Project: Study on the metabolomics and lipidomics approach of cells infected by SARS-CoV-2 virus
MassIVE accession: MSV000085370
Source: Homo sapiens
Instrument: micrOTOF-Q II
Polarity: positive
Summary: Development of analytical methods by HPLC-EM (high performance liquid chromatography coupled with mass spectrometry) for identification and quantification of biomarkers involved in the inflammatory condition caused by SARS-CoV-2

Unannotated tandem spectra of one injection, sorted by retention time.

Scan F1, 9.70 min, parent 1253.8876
Peak m/z	relative abundance
104.1043	195
184.0763	203
478.3239	67
496.3378	1000
497.3383	246
498.3456	50
758.5646	464
759.5721	228
760.5788	269
761.5863	105
1253.8992	450

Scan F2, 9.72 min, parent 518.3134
Peak m/z	relative abundance
104.1036	508
459.2455	1000
460.2489	187
461.2538	59
502.3213	49
518.3154	699

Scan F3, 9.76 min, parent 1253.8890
Peak m/z	relative abundance
104.1047	189
184.0750	173
478.3283	70
496.3379	1000
497.3384	282
758.5664	474
759.5715	217
760.5774	251
761.5821	84
1253.8982	450

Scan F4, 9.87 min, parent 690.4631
Peak m/z	relative abundance
86.0935	22
98.9841	33
113.0980	17
115.9910	19
124.9944	139
184.0703	32
185.0824	18
283.2544	26
318.2334	22
335.4040	16
346.0099	20
398.2044	20
414.1863	26
416.2481	16
431.0941	15
517.3395	18
519.3223	16
552.4828	24
575.2346	31
626.2752	21
629.3251	15
634.4835	18
648.0308	18
660.4446	22
674.3979	19
687.5319	16
688.4703	66
690.4595	1000

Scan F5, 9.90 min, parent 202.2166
Peak m/z	relative abundance
87.0850	91
100.1076	751
142.1563	1000
143.1591	333

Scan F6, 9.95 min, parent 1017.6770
Peak m/z	relative abundance
104.1066	623
105.1036	65
123.1041	31
184.0753	114
287.3004	44
313.2622	66
413.4614	34
419.3514	29
445.2529	36
459.2445	90
478.3186	92
479.3282	49
485.2588	33
496.3338	485
497.3390	311
504.3472	61
504.4278	58
518.3043	52
519.3242	38
522.3535	578
523.3489	405
524.3746	39
529.1146	28
758.5781	38
804.5292	31
815.3759	35
1004.5718	32
1017.6824	1000

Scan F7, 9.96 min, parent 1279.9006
Peak m/z	relative abundance
104.1030	395
184.0745	129
496.3362	448
497.3332	155
522.3528	1000
523.3538	325
524.3545	58
758.5626	452
759.5668	273
760.5811	276
761.5901	94
782.5659	303
783.5757	108
784.5790	50
786.6036	42
1277.9012	183
1279.8992	415

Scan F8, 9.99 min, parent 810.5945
Peak m/z	relative abundance
86.0905	9
98.9829	39
104.1054	29
124.9964	118
184.0752	219
635.6857	9
807.1492	13
810.5935	1000

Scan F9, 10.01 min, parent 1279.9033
Peak m/z	relative abundance
104.1034	171
184.0819	59
478.3176	72
496.3351	633
497.3381	159
504.3312	46
522.3532	1000
523.3580	282
524.3485	50
758.5589	491
759.5614	212
760.5724	255
761.5931	91
782.5636	232
783.5785	127
784.5622	65
786.5909	58
1277.8970	234
1279.9205	426

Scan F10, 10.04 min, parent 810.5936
Peak m/z	relative abundance
98.9786	38
104.1125	49
124.9973	186
125.9950	9
184.0760	182
185.0815	13
544.3317	13
546.6927	9
710.4203	8
806.7369	8
808.9470	11
810.5975	1000

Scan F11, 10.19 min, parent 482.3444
Peak m/z	relative abundance
98.9783	119
100.0331	41
104.1039	940
124.9957	246
310.3081	121
341.3051	1000
342.3096	296
343.3136	67
421.2939	55
464.3090	41
480.3343	259

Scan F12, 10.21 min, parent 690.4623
Peak m/z	relative abundance
86.0815	22
104.1107	28
115.0584	16
124.9950	119
125.9910	15
184.0752	54
300.0450	22
327.0569	22
327.1937	19
355.1303	18
429.2437	14
452.2431	17
503.3200	23
513.2502	16
525.3346	16
549.3804	18
605.4205	25
627.3781	18
628.5065	15
634.4070	24
657.4310	18
671.5369	16
672.5023	18
674.4831	15
676.4914	16
688.4808	66
688.7521	16
690.4638	1000

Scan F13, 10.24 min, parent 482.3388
Peak m/z	relative abundance
98.9831	85
104.1028	528
125.0032	93
310.3114	106
341.3007	1000
342.3090	125
480.3441	99

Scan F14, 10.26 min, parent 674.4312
Peak m/z	relative abundance
112.0923	17
121.0833	25
124.9966	99
184.0702	49
285.1028	12
372.3214	11
393.1249	15
403.1033	14
436.2289	21
455.2336	13
471.3412	16
488.2658	10
492.3555	16
496.3247	16
523.4153	16
532.3326	11
533.4423	17
596.4850	16
598.4319	10
637.4628	14
658.1990	11
658.5543	9
661.4871	12
670.8220	12
671.5110	12
671.9231	9
672.4825	23
674.4330	1000

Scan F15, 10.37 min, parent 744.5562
Peak m/z	relative abundance
86.0885	24
95.0747	21
96.0816	31
98.9786	69
104.1027	47
109.0937	52
123.1258	26
125.0039	95
126.1396	26
155.0656	23
184.0865	54
308.2979	43
310.2989	34
317.2515	26
337.2774	21
341.3488	24
431.1245	23
603.5352	439
604.5263	122
605.5461	480
606.5585	157
607.5720	43
618.7637	29
623.3041	23
647.4501	25
687.4542	25
742.4980	487
744.5562	1000

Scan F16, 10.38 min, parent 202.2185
Peak m/z	relative abundance
100.1097	715
101.1089	52
142.1583	1000
143.1616	166
144.1682	43
146.1574	48

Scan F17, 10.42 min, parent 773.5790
Peak m/z	relative abundance
98.9790	96
104.1038	62
107.1136	42
124.9923	108
147.1144	61
184.0819	179
236.9450	30
270.1713	35
334.2611	39
368.2661	42
385.2707	305
387.2836	39
392.3032	157
417.8138	28
445.2727	34
513.0366	35
590.8735	54
591.5266	53
631.5490	81
635.5620	77
650.4498	46
655.3839	50
731.5270	31
743.4939	42
744.5378	73
756.5160	65
766.4615	35
773.5887	1000

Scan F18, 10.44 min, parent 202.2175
Peak m/z	relative abundance
100.1074	660
102.0842	85
107.0832	50
128.1431	66
133.9511	54
142.1620	1000
143.1630	110
146.1507	70

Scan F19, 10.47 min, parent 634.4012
Peak m/z	relative abundance
98.9725	51
101.0727	35
104.1059	44
124.9944	80
125.1220	15
133.0790	35
184.0809	47
291.2214	25
309.2147	14
310.3171	25
334.1314	22
343.1212	14
389.3392	31
395.1185	32
406.8817	20
479.7194	12
488.1211	23
492.4677	25
494.4145	15
495.3930	48
496.4116	19
503.3127	36
521.6487	29
542.7525	17
561.0722	14
620.4983	27
632.4681	21
634.4084	1000

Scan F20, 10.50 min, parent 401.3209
Peak m/z	relative abundance
95.0757	140
107.0434	90
111.0096	122
116.0547	93
135.1239	120
139.1078	108
237.1908	79
259.2044	114
261.2202	82
262.2642	108
277.2191	1000
279.1972	99
295.0648	41
295.2282	475
295.3330	120
295.9878	61
296.2401	82
347.2779	76
358.1798	52
365.3046	428
366.2905	105
368.1320	76
385.3087	105
399.3732	87

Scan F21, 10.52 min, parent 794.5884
Peak m/z	relative abundance
104.0124	42
104.1028	102
124.9960	135
135.1122	44
146.9815	51
184.0723	219
303.0800	42
388.2722	44
465.3298	48
538.4948	42
557.8053	49
575.4885	41
653.5456	163
654.5491	81
655.5526	54
655.8065	39
699.6011	48
721.4708	44
737.4397	39
739.4662	57
759.5855	76
760.6005	54
761.5846	61
770.5977	61
771.4632	49
773.4623	49
780.5743	117
794.5964	1000

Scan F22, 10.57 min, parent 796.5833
Peak m/z	relative abundance
86.0932	336
97.0619	318
104.0978	282
105.1296	382
116.0593	336
124.9979	536
146.9799	382
184.0670	927
504.3316	336
505.4436	491
536.4664	327
629.4800	264
633.4047	273
634.4261	273
655.5673	391
655.6919	318
721.4839	273
737.4409	427
739.4705	573
740.4802	354
759.5927	300
761.5711	354
780.5548	1000
781.5566	300
784.4437	282
787.5910	327
790.5479	300
792.5109	327

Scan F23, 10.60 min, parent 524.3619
Peak m/z	relative abundance
98.9785	81
104.1053	143
106.1059	25
124.9964	569
133.0831	44
177.1041	23
184.0750	105
283.1712	47
298.3430	25
327.1989	568
341.3003	31
506.3537	177
507.3654	76
522.3585	104
522.5833	67
522.7733	33
524.3683	1000

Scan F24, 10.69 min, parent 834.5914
Peak m/z	relative abundance
98.8608	26
98.9757	50
124.8713	26
125.0028	144
184.0719	60
185.1034	66
297.8637	90
313.2875	66
355.0392	40
361.0448	42
366.0999	70
443.2301	62
488.2314	64
560.4398	40
575.5118	154
575.7028	46
576.5678	50
577.1989	52
577.4888	32
651.5851	78
652.5649	42
658.6822	40
702.9130	48
761.5770	72
776.5177	34
811.6805	36
832.3649	36
834.5858	1000

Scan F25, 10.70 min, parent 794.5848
Peak m/z	relative abundance
98.9746	135
104.1086	285
105.0717	180
124.9917	360
145.0610	200
184.0792	1000
263.2252	240
420.2750	140
479.3944	145
535.5186	230
576.5024	155
652.5134	140
653.5356	580
653.6761	145
654.5217	505
655.2463	235
655.5588	325
656.5732	270
737.4446	345
740.4679	170
751.4999	155
759.5684	150
759.8701	165
761.5870	175
778.8075	160
780.5648	170
780.8170	195
782.5625	315

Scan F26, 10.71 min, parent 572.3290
Peak m/z	relative abundance
98.9970	122
104.1012	136
105.0651	101
121.9642	52
124.9953	777
126.9928	80
131.1555	122
133.0739	157
136.1190	171
148.8660	63
155.1127	52
184.0730	178
283.1909	213
328.2310	129
338.2283	230
366.7291	49
370.9496	80
371.2218	1000
372.0052	42
372.2376	219
391.9934	108
426.1345	101
510.2968	115
553.4183	125
554.2004	59
554.4497	251
569.1954	42

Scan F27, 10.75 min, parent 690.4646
Peak m/z	relative abundance
54.0377	11
86.0910	18
112.0965	18
124.9980	131
184.0781	63
309.2944	16
378.2244	23
389.0271	11
436.2800	25
460.2996	11
503.3091	22
542.3505	15
548.4323	21
552.4745	18
552.6152	28
611.5826	12
644.4578	10
647.4398	16
671.4461	11
672.4735	15
673.3862	16
674.4262	15
674.6682	18
675.4470	26
687.3813	14
688.4575	93
688.9428	11
690.4723	1000

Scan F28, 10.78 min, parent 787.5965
Peak m/z	relative abundance
96.1051	8
104.1050	15
124.9987	88
184.0812	31
185.0791	15
324.8561	7
339.2655	9
346.0250	9
347.3899	7
436.3705	8
452.5217	15
492.3704	11
548.3474	6
599.5488	6
600.5502	11
649.4149	7
711.4657	7
725.4244	7
735.5140	7
743.9691	8
756.5451	13
757.5312	8
772.6708	8
782.5640	15
784.0752	10
787.5971	1000

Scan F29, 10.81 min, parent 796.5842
Peak m/z	relative abundance
98.9799	120
104.1051	99
124.9945	162
130.1531	76
146.9766	129
184.0711	76
282.2046	83
291.2130	62
302.0177	52
345.9962	36
360.2725	58
397.7747	59
512.9625	61
537.4786	70
650.4060	59
698.5860	44
700.5272	44
723.4756	49
738.4510	111
739.4461	83
741.4875	38
778.4929	46
780.5599	52
782.5438	46
783.5847	137
786.6097	58
794.9897	71
796.5851	1000

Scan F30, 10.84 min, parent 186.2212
Peak m/z	relative abundance
128.1359	145
130.1599	1000

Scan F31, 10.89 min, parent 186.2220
Peak m/z	relative abundance
130.1585	1000
131.1012	94
131.1614	103

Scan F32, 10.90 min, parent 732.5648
Peak m/z	relative abundance
95.0806	8
98.9825	9
104.1024	63
124.9989	196
125.9985	9
184.0750	112
185.0805	8
191.1620	9
433.9918	8
532.8026	9
548.3604	9
589.5323	8
591.5361	10
596.0934	8
630.9460	9
634.3828	9
712.5649	8
713.5463	9
729.5209	13
730.3127	9
730.5272	36
731.0150	9
732.5630	1000

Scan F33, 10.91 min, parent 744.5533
Peak m/z	relative abundance
98.9838	40
104.1021	55
107.0815	32
124.9968	103
127.1113	30
184.0661	56
308.2984	42
406.4779	37
483.2894	29
547.4308	40
601.5190	40
602.5253	31
603.5347	732
604.5246	472
604.7478	45
605.5433	730
605.7485	32
606.5408	133
710.6329	32
712.1095	34
729.4801	34
741.4948	55
742.4989	519
744.5595	1000

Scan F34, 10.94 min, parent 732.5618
Peak m/z	relative abundance
98.9820	19
104.1039	35
109.1125	7
124.9969	148
126.0015	7
184.0776	98
185.1084	7
257.1535	11
480.3567	7
499.2674	10
509.2735	7
549.3003	14
589.5422	6
639.3296	7
713.5981	24
714.6252	7
729.6003	17
729.8018	11
730.1411	9
730.3059	7
730.5057	56
730.8029	7
730.9957	13
732.5584	1000

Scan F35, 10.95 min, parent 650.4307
Peak m/z	relative abundance
86.0883	13
104.1223	10
109.0998	23
124.9976	109
125.9988	9
184.0787	26
265.2843	9
280.2697	12
309.3415	9
323.9976	9
387.2448	11
394.1900	10
406.3125	11
487.2818	9
498.5601	11
538.4446	10
542.4842	11
546.3543	54
547.3575	9
550.3285	10
565.8945	9
631.6284	10
633.3719	39
635.4003	19
636.6424	11
637.3680	13
648.4470	32
650.4350	1000

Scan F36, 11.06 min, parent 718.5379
Peak m/z	relative abundance
125.0011	158
184.0700	126
308.3013	42
577.5158	1000
578.5201	277
579.5149	132
699.4866	50
715.4576	133
716.5010	312
718.5464	594

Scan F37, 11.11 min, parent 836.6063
Peak m/z	relative abundance
98.9811	81
143.0104	99
184.0325	47
185.1358	68
188.0658	25
325.0905	86
387.1150	68
437.2766	99
456.8028	72
485.2950	113
487.2542	56
497.3707	56
533.5358	50
563.9129	45
567.4050	79
591.8667	83
643.1396	43
668.5878	23
705.4740	70
782.5690	133
792.6595	36
801.5743	90
805.7537	52
832.9138	36
833.6100	23
833.8934	45
834.7681	34
836.6182	1000

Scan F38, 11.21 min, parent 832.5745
Peak m/z	relative abundance
98.0959	69
98.9782	76
104.0980	88
124.9957	211
147.0037	102
184.0702	104
269.1808	74
309.1890	83
369.3563	86
388.3692	48
469.2261	93
506.3445	93
522.3499	93
575.4825	147
584.5348	88
627.7431	55
630.5193	83
649.5345	97
659.1649	52
677.5161	78
734.5756	81
754.5504	52
760.5480	76
774.4900	157
816.5607	64
817.5204	90
822.5485	55
832.5689	1000

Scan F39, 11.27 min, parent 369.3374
Peak m/z	relative abundance
74.1012	180
91.0495	257
93.0649	208
95.0799	546
97.0924	158
101.0625	224
105.0641	421
107.0872	617
109.0990	1000
111.1143	235
117.0763	208
119.0819	246
120.0874	219
121.0903	421
123.1140	186
137.1283	235
147.1127	623
229.2020	109
245.3020	137
261.2705	208
273.2506	148
276.8841	213
287.2719	595
313.2997	268
314.3600	175
324.3191	224
342.0515	191
352.2834	169

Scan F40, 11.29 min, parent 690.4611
Peak m/z	relative abundance
86.0884	9
104.1050	8
124.9977	103
184.0678	28
287.0800	9
409.7885	13
439.1362	11
488.4739	10
496.3310	22
503.3029	24
504.2988	8
542.3296	9
551.4772	17
565.3966	10
597.4363	10
627.3668	8
630.4430	11
630.5361	11
631.4408	12
672.4639	9
674.4371	21
675.4402	34
676.4585	19
687.7312	8
688.1469	8
688.4690	57
688.6364	12
690.4681	1000

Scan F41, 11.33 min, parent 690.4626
Peak m/z	relative abundance
87.0950	12
97.0548	9
104.1160	17
109.0993	14
124.9980	63
126.0038	9
184.0743	64
185.0686	11
312.0598	8
352.0852	13
357.0709	11
395.2581	12
435.0694	10
501.5251	10
504.3872	12
524.8120	13
549.5367	11
608.4141	10
618.4504	8
648.4195	9
672.4432	8
673.4337	17
675.4410	28
676.4421	15
686.6857	8
687.9130	9
688.4623	40
690.4673	1000

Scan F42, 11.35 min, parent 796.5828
Peak m/z	relative abundance
98.9874	37
125.0115	44
184.0706	145
265.2633	35
295.2420	33
297.2615	37
377.3206	32
409.3250	54
467.2361	31
503.4428	34
511.4096	31
528.3994	38
576.5216	33
636.4952	33
643.3688	27
650.4961	27
655.5798	35
656.5267	33
736.7545	28
737.4139	29
738.4441	49
740.4132	29
774.4698	31
779.2990	29
779.5925	46
780.5330	36
787.7281	33
796.5913	1000

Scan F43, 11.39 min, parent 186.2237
Peak m/z	relative abundance
128.0692	302
128.1330	103
130.1546	1000
186.2206	802

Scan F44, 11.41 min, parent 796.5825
Peak m/z	relative abundance
104.0983	41
105.0644	41
109.0961	30
124.9959	123
182.9627	33
184.0734	88
351.2598	38
382.2893	45
482.3454	34
528.3722	36
577.5419	31
654.5541	36
655.5471	98
656.5616	45
700.4792	45
709.1589	37
737.4431	74
738.4474	35
739.4359	80
740.5047	28
747.5807	33
755.4493	42
760.6251	28
762.4832	35
779.5798	39
780.5396	109
785.5636	30
796.5913	1000

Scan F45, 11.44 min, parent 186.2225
Peak m/z	relative abundance
128.1543	227
130.1591	1000
132.9469	295

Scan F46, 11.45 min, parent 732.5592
Peak m/z	relative abundance
86.0843	6
97.0988	6
98.9795	22
104.1175	30
105.0811	6
124.9987	111
184.0710	100
185.0733	7
261.2381	8
300.1124	6
402.3457	6
411.1938	7
441.2763	5
460.2303	6
478.3035	8
496.9057	6
544.2615	6
591.5471	6
625.3359	6
687.4767	7
714.5317	8
715.4900	13
717.4947	21
729.5692	17
730.4977	48
730.6471	12
730.8928	7
732.5547	1000

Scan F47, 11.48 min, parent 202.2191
Peak m/z	relative abundance
100.1084	523
101.1126	61
128.1406	54
142.1589	1000
143.1641	115
146.1465	65

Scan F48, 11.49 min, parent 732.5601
Peak m/z	relative abundance
98.9810	19
104.1054	32
105.1007	7
124.9995	120
125.9966	9
143.0107	6
146.9837	7
184.0750	152
441.0692	7
547.3234	8
713.5778	8
715.4763	21
716.4910	7
717.4976	10
718.4911	8
729.3857	7
730.5034	42
732.5546	1000

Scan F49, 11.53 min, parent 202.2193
Peak m/z	relative abundance
100.1065	896
114.0757	45
142.1595	1000
143.1555	208
146.1544	47
187.1770	55

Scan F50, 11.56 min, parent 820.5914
Peak m/z	relative abundance
103.0580	206
104.1046	154
125.0030	186
162.9583	190
184.0698	206
311.9347	119
381.1501	79
469.2642	91
483.3598	87
501.8768	154
544.3831	107
574.6307	87
602.6096	83
636.4315	119
680.5914	115
681.5839	178
763.4623	296
764.5508	75
765.4881	123
766.5560	134
766.7010	158
786.6019	91
805.4885	95
805.7468	83
806.5361	237
810.5914	126
815.8419	79
820.5975	1000

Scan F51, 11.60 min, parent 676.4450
Peak m/z	relative abundance
98.9764	37
104.1027	22
124.9991	106
125.9988	28
184.0764	150
294.1514	29
308.2876	29
372.2342	34
383.1376	61
418.1975	35
503.2809	29
534.3523	25
535.4293	45
592.4717	24
615.3373	23
631.3929	20
634.4905	29
656.4933	27
658.4271	54
659.3987	208
659.5618	22
660.3925	22
661.4388	271
662.4304	135
662.9227	20
663.4252	46
674.4290	315
676.4528	1000
